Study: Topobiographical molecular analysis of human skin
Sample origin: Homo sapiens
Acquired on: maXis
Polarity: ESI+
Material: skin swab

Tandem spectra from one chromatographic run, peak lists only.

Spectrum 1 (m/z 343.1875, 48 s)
above 30% of base peak: 105.0333; 163.0746
5-30%: 106.0336; 164.0783; 165.0834; 208.1465; 229.0825; 262.0258; 301.0257; 307.0821; 319.0704; 324.1405; 341.2081
below 5%: 147.0080; 177.0988; 182.0756; 210.9064; 217.0720

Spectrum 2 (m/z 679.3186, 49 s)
above 30% of base peak: 337.1045; 365.1361
5-30%: 338.1098; 366.1360
below 5%: 163.0779; 367.0721

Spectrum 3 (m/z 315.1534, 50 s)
above 30% of base peak: 149.0601
5-30%: 105.0334; 150.0623
below 5%: 313.1544

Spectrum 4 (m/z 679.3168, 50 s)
above 30% of base peak: 337.1049; 365.1362
5-30%: 338.1046; 348.9045; 363.2123; 366.1418
below 5%: 246.9932; 257.1282; 318.2932; 336.9247; 363.1744; 367.1458; 378.0975; 404.8869; 436.2229; 513.1061; 521.1221; 558.5332

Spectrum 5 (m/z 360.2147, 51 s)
above 30% of base peak: 163.0756
5-30%: 105.0332; 164.0797
below 5%: 106.0360

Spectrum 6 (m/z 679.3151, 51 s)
above 30% of base peak: 337.1036; 365.1362
5-30%: 338.1114; 339.1122; 366.1409
below 5%: 149.0617

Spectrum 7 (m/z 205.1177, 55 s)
above 30% of base peak: 188.0713
5-30%: 115.0542; 118.0649; 143.0718; 144.0804; 146.0604; 159.0914; 189.0740
below 5%: 117.0568

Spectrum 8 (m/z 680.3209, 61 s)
above 30% of base peak: 337.1028; 365.1358
5-30%: 227.0797; 338.1052; 366.1396
below 5%: 105.0348; 188.0691; 368.9830; 395.9909; 463.8928

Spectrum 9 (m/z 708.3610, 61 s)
above 30% of base peak: 365.1352
5-30%: 130.0665; 193.0558; 258.9453; 361.0859; 366.1391; 367.1526; 500.5558; 515.5724; 547.2433; 574.1989; 585.0259; 587.2256

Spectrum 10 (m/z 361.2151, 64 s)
above 30% of base peak: 105.0333; 163.0753
5-30%: 118.0653; 164.0777
below 5%: 106.0347; 331.1364

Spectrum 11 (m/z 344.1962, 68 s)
above 30% of base peak: 163.0756
5-30%: 105.0331; 106.0354; 164.0796; 183.0993

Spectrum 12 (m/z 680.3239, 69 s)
above 30% of base peak: 337.1031; 365.1363; 366.1383
5-30%: 338.1044; 339.1081
below 5%: 367.1382

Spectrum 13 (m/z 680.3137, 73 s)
above 30% of base peak: 337.1073; 365.1357; 366.1388
5-30%: 338.1071; 339.1126; 367.1425
below 5%: 323.1676; 365.1967; 368.1815; 398.9718; 406.4526; 535.1258

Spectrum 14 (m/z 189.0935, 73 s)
above 30% of base peak: 115.0536; 118.0648; 144.0817; 146.0604
5-30%: 76.0409; 91.0554; 110.9766; 116.0488; 117.0577; 119.0685; 119.9789; 128.0630; 133.0973; 140.0502; 142.0669; 142.0935; 143.0738; 145.0642; 145.0906; 147.0618; 153.0297; 160.0717; 167.9859; 170.0613; 172.1307
below 5%: 118.9372; 130.0619; 141.0621

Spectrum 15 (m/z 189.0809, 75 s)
above 30% of base peak: 146.0605
5-30%: 89.0372; 104.0519; 115.0542; 116.0609; 117.0578; 118.0643; 119.0670; 130.0596; 141.0810; 142.0648; 143.0717; 144.0790; 146.1558; 147.0344; 147.0627; 148.0681; 153.0322; 160.0749; 167.9791; 170.0605; 177.0166; 186.1191
below 5%: 98.0143; 140.0489; 145.1576; 153.0592; 166.9790

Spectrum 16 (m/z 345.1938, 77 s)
above 30% of base peak: 105.0338; 163.0751
5-30%: 136.0727; 164.0779; 183.0993; 217.1276; 285.0045
below 5%: 139.0364; 139.0575; 165.0770; 201.1162; 291.1968; 303.0747

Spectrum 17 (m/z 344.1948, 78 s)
above 30% of base peak: 105.0338; 163.0755
5-30%: 106.0349; 164.0798; 183.0992; 184.0965; 257.9897
below 5%: 96.0872; 146.0650; 162.9522; 165.0783; 220.9972; 231.0819; 251.9894; 280.0653; 281.0310; 330.9663; 333.2090

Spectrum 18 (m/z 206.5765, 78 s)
above 30% of base peak: 118.0660; 188.0707
5-30%: 105.0307; 110.0758; 115.0515; 116.0578; 119.0653; 121.0892; 125.9814; 132.0809; 133.0676; 133.0865; 142.0661; 143.0755; 144.0813; 145.0140; 146.0603; 153.0889; 159.0937; 161.0493; 189.0728; 204.0564
below 5%: 130.0710; 147.1165; 170.0640; 186.9568; 190.1251; 195.0444

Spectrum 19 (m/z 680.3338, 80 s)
above 30% of base peak: 337.1055; 365.1365
5-30%: 338.1039; 366.1414; 367.1382
below 5%: 255.9722; 303.0782; 339.0916

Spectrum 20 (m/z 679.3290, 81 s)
above 30% of base peak: 337.1053; 365.1341
5-30%: 338.1090; 366.1419; 367.1404
below 5%: 221.1213; 244.9383; 556.8381

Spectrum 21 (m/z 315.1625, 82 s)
above 30% of base peak: 149.0599
5-30%: 105.0335; 106.0379; 150.0631; 151.0655
below 5%: 115.0771; 123.0883; 130.0257; 168.1140; 182.0005; 285.0280; 295.1935; 299.0145; 313.1425

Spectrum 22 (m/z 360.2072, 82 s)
above 30% of base peak: 105.0338; 163.0755
5-30%: 107.0391; 164.0774
below 5%: 131.0570; 135.0103; 135.9962; 149.0787; 150.0318; 162.8685; 183.1046; 247.1087; 248.0128; 307.0298

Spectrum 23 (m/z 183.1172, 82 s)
above 30% of base peak: 97.9683; 141.9581; 155.0804; 166.0952; 181.0798
5-30%: 100.9312; 109.0042; 109.1038; 111.0772; 113.9665; 123.0781; 125.9859; 127.0795; 127.9776; 137.0950; 141.0362; 149.0568; 150.0610; 153.0938; 154.9864; 159.9675; 163.9399; 165.0783; 181.1222

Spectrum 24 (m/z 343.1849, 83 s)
above 30% of base peak: 105.0335; 163.0750
5-30%: 110.0195; 164.0780; 181.0829; 183.0988; 250.0396; 341.2506
below 5%: 106.0401; 112.0979; 133.1020; 165.0859; 235.0885

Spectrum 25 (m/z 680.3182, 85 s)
above 30% of base peak: 337.1042; 365.1362
5-30%: 251.1096; 333.0892; 338.1056; 338.1616; 366.1371; 367.1473; 433.0521; 554.1157
below 5%: 164.0785; 212.0340; 270.0647; 299.9779; 310.9335; 319.1947; 366.1852; 373.0577; 386.0524; 548.0064; 572.0285

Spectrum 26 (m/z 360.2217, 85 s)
above 30% of base peak: 105.0336; 163.0753
5-30%: 106.0356; 164.0787; 183.0965; 232.0742
below 5%: 199.1446; 226.0592; 242.1644; 271.1079; 279.0846

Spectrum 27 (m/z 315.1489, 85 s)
above 30% of base peak: 105.0337; 149.0587
5-30%: 106.0369; 107.0412; 149.1070; 150.0644; 156.0848; 185.1062; 253.1522; 255.1490
below 5%: 237.0772; 275.0208; 279.0912; 301.0671; 311.0597; 313.2086

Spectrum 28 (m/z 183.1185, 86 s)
above 30% of base peak: 97.9687; 125.9868; 137.0602; 138.1003; 142.9623; 159.0622; 159.9681; 181.0861
5-30%: 95.0512; 105.9394; 109.0644; 113.9642; 123.0795; 138.0465; 141.9568; 146.0189; 149.9855; 150.0805; 158.9393; 163.9461; 164.9940; 165.0904; 166.0914

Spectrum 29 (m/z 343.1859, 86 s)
above 30% of base peak: 105.0329; 163.0752
5-30%: 153.8993; 164.0810; 183.0989; 194.9750
below 5%: 106.0342; 115.0857; 123.0398; 181.0951; 184.1054; 196.8813; 227.0887; 261.0709; 265.0889; 307.1135

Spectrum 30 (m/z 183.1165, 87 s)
above 30% of base peak: 95.9742; 97.9676; 98.9703; 100.9272; 109.0976; 111.0605; 113.9653; 118.9438; 119.0826; 123.0460; 125.0577; 125.9859; 131.9781; 137.0555; 139.0950; 141.9593; 147.0792; 148.0512; 149.0205; 149.0763; 149.1321; 159.9702; 160.9693; 163.9410; 165.0860; 168.9917; 179.9838; 181.0821

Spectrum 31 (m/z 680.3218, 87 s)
above 30% of base peak: 337.1041; 365.1356; 366.1393
5-30%: 338.1107; 339.1077; 365.2028; 367.1457; 491.0247; 542.5236; 563.2324
below 5%: 105.0348; 152.0158; 163.0766; 287.0792; 337.1474; 339.1655; 357.9269; 368.1432; 441.0407; 554.0784

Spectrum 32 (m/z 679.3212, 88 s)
above 30% of base peak: 337.1046; 365.1359; 366.1378
5-30%: 164.0836; 244.9695; 338.1064; 423.7769
below 5%: 249.0629; 310.2084; 334.0044; 363.1859; 489.0928; 494.8078; 575.7009; 581.0369; 676.6376

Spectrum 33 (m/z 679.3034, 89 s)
above 30% of base peak: 337.1041; 365.1357; 366.1385
5-30%: 338.0316; 338.1080; 367.1389
below 5%: 105.0376; 189.2079; 198.0185; 327.1581; 335.2338; 604.5421; 677.3309

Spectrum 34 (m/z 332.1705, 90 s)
above 30% of base peak: 105.0339; 149.0598; 150.0620
5-30%: 106.0370; 117.0434; 173.0903; 175.0069; 229.8566; 246.0880; 253.0227; 269.1508
below 5%: 147.0443; 168.9918; 185.1605; 203.1204; 217.0809

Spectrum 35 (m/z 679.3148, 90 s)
above 30% of base peak: 337.1051; 365.1353
5-30%: 338.1023; 339.1031; 366.1406
below 5%: 221.0830; 323.2285; 636.3301

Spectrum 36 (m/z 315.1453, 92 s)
above 30% of base peak: 149.0591
5-30%: 96.9955; 105.0340; 137.9741; 150.0614; 165.0528; 176.9771; 239.1204; 241.0489; 247.0213; 260.1433; 267.0542; 271.0982; 296.1747; 299.0421

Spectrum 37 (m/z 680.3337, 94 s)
above 30% of base peak: 337.1049; 365.1359
5-30%: 366.1405; 367.1373
below 5%: 338.1089

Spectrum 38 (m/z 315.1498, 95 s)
above 30% of base peak: 149.0592
5-30%: 105.0333; 106.0367; 150.0619

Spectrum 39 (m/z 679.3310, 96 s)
above 30% of base peak: 337.1041; 365.1366
5-30%: 338.1067; 339.1123; 366.1389; 367.1391

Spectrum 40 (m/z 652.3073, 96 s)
above 30% of base peak: 337.1043
5-30%: 132.9758; 322.1783; 336.0677; 336.7532; 338.1081; 339.1088; 340.1108
below 5%: 177.0273; 287.0051; 300.7084; 307.1832; 326.1230; 341.0869; 378.1245; 412.4832; 438.9097; 510.4704; 550.5926

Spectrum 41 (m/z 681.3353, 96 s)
above 30% of base peak: 337.1058; 365.1349; 366.1387
5-30%: 338.1039; 367.1388; 431.7127; 536.0735; 660.9913
below 5%: 105.0328; 120.0784; 149.0593; 266.0511; 267.0574; 331.0604; 412.0634; 427.0943; 456.1066; 482.1570; 586.9752; 603.4814

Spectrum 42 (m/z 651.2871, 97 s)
above 30% of base peak: 337.1049
5-30%: 338.1072; 338.1679; 339.1106; 365.1348; 381.8686; 507.5190; 592.5474; 609.3373
below 5%: 105.0393; 201.0036; 370.2370; 371.2438; 439.1474; 475.0069; 593.1718; 640.8446

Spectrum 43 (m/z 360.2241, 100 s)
above 30% of base peak: 105.0334; 163.0754
5-30%: 106.0371; 164.0787

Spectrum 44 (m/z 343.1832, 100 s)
above 30% of base peak: 163.0756
5-30%: 105.0328; 106.0362; 164.0781

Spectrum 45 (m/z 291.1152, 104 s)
above 30% of base peak: 123.0435; 139.0390; 165.0526
5-30%: 105.0325; 110.0653; 111.0458; 111.0604; 115.0557; 116.0559; 120.0548; 124.0489; 138.0581; 145.0475; 147.0450; 151.0410; 153.0470; 166.9277; 169.0484; 182.0791; 203.0266; 203.0635; 205.0990; 207.0668; 231.0485; 234.1595; 247.1079; 249.0745; 255.0694

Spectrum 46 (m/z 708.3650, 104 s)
above 30% of base peak: 365.1346; 366.1391
5-30%: 163.0714; 185.0709; 288.1479; 291.0881; 299.9158; 303.9890; 307.0889; 337.1180; 367.1450; 403.1043; 488.6615; 538.2343; 598.1837
below 5%: 267.1190; 322.9851; 406.1117; 495.0373; 530.1835

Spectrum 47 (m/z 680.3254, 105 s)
above 30% of base peak: 337.1050; 365.1350
5-30%: 338.1021; 366.1376; 367.1406

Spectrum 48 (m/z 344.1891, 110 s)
above 30% of base peak: 105.0344; 163.0748
5-30%: 106.0347; 164.0783; 270.0351; 317.1022; 326.2125; 338.2140
below 5%: 117.0282; 125.0169; 140.0415; 154.0151; 159.0796; 164.0376; 165.0756; 166.0836; 182.0809; 193.0861; 209.0423; 211.1315; 223.0678; 248.0878; 271.0456; 293.0554; 294.1183; 302.1407; 327.1612

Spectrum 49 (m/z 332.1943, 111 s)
above 30% of base peak: 149.0593
5-30%: 105.0331; 126.9875; 141.1022; 148.1237; 150.0633; 151.0636; 151.0905; 162.1258; 167.0767; 179.0087; 191.1131; 208.9848; 215.0991; 227.1773; 228.1756; 285.0720; 285.1050; 304.1554; 315.1228; 316.1410
below 5%: 168.1114; 295.1728; 313.1811; 322.6886

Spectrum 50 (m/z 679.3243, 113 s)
above 30% of base peak: 337.1064; 365.1355
5-30%: 338.1122; 366.1425; 597.0516
below 5%: 243.0984; 365.0827; 367.1419

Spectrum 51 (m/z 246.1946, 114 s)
above 30% of base peak: 105.0328; 115.0729; 118.0759; 130.0688; 139.9992; 141.0787; 144.0245; 144.1024; 146.1246; 156.0724; 159.0973; 175.0252; 180.0905; 183.0235; 186.0487; 187.0974; 188.0995; 189.9469; 193.0089; 193.0448; 199.1530; 203.1146; 204.9207; 211.0739; 213.0774; 227.0587; 237.0252; 244.1268
